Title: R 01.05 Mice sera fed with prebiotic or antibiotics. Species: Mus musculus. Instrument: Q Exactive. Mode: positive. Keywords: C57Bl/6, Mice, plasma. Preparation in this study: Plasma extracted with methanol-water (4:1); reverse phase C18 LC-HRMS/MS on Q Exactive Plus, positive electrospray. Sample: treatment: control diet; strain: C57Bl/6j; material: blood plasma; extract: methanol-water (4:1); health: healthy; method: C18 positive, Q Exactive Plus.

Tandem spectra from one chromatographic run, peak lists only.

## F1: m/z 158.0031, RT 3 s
54.9478 = 472 | 55.9352 = 4643 | 70.9425 = 875 | 72.9379 = 682 | 78.9976 = 1388 | 88.9529 = 417 | 90.9482 = 623 | 97.0081 = 6406 | 106.9923 = 4719 | 111.9687 = 1520 | 125.0027 = 9999 | 128.9509 = 1437 | 129.9790 = 649 | 135.9453 = 732 | 146.9614 = 1200 | 153.9558 = 677

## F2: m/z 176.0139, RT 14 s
55.9353 = 2707 | 72.9380 = 508 | 78.9978 = 1090 | 97.0083 = 3564 | 106.9925 = 4921 | 125.0029 = 9999 | 128.9510 = 1878 | 135.9460 = 676 | 146.9614 = 1122 | 153.9562 = 499 | 158.0032 = 2639 | 176.0139 = 1038

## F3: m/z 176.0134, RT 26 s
55.9352 = 2258 | 78.9977 = 1265 | 97.0082 = 4599 | 106.9924 = 4592 | 125.0028 = 9999 | 128.9509 = 1247 | 135.9456 = 590 | 146.9612 = 945 | 158.0029 = 2202 | 176.0135 = 1197

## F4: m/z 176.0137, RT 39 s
55.9353 = 2234 | 72.9379 = 402 | 78.9977 = 967 | 88.9691 = 615 | 97.0082 = 4289 | 106.9925 = 4692 | 125.0029 = 9999 | 128.9512 = 1384 | 146.9616 = 1059 | 158.0031 = 2619 | 176.0141 = 1311

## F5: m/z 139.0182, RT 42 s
56.4370 = 406 | 56.9657 = 9999 | 68.4694 = 1162 | 81.3449 = 428 | 84.9605 = 1213 | 127.6053 = 432 | 127.8065 = 436

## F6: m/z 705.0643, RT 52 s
67.9859 = 496 | 108.0697 = 511 | 136.0816 = 560 | 315.0802 = 2052 | 331.0556 = 936 | 353.0359 = 6533 | 368.9254 = 598 | 369.0118 = 2054 | 412.9725 = 6230 | 705.0638 = 9999

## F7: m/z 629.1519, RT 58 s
62.9825 = 536 | 132.0033 = 942 | 138.0526 = 457 | 146.0189 = 402 | 175.0455 = 504 | 203.0767 = 726 | 204.0246 = 1136 | 279.0569 = 961 | 315.0797 = 1429 | 337.0618 = 9999 | 629.1514 = 3147

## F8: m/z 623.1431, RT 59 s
56.9657 = 4550 | 68.0792 = 933 | 68.0828 = 783 | 125.1082 = 467 | 199.0750 = 452 | 225.0551 = 2064 | 243.0655 = 1676 | 269.0439 = 911 | 287.0559 = 4052 | 305.0651 = 1605 | 331.0516 = 9999 | 509.3605 = 422 | 623.1367 = 5283

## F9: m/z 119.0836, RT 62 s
55.0551 = 688 | 56.0585 = 1737 | 72.0816 = 2951 | 73.0849 = 9999

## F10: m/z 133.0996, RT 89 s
70.0741 = 1468 | 86.0972 = 2330 | 87.1004 = 9999

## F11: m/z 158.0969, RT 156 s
53.0395 = 782 | 55.9353 = 1027 | 78.9978 = 1476 | 95.0498 = 477 | 97.0083 = 5947 | 106.9925 = 4482 | 111.9688 = 694 | 125.0029 = 9999 | 158.0967 = 5795

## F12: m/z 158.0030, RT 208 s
53.0394 = 917 | 55.9353 = 846 | 70.9425 = 412 | 78.9976 = 1371 | 95.0497 = 466 | 97.0081 = 5893 | 106.9923 = 4421 | 111.9686 = 484 | 125.0026 = 9999
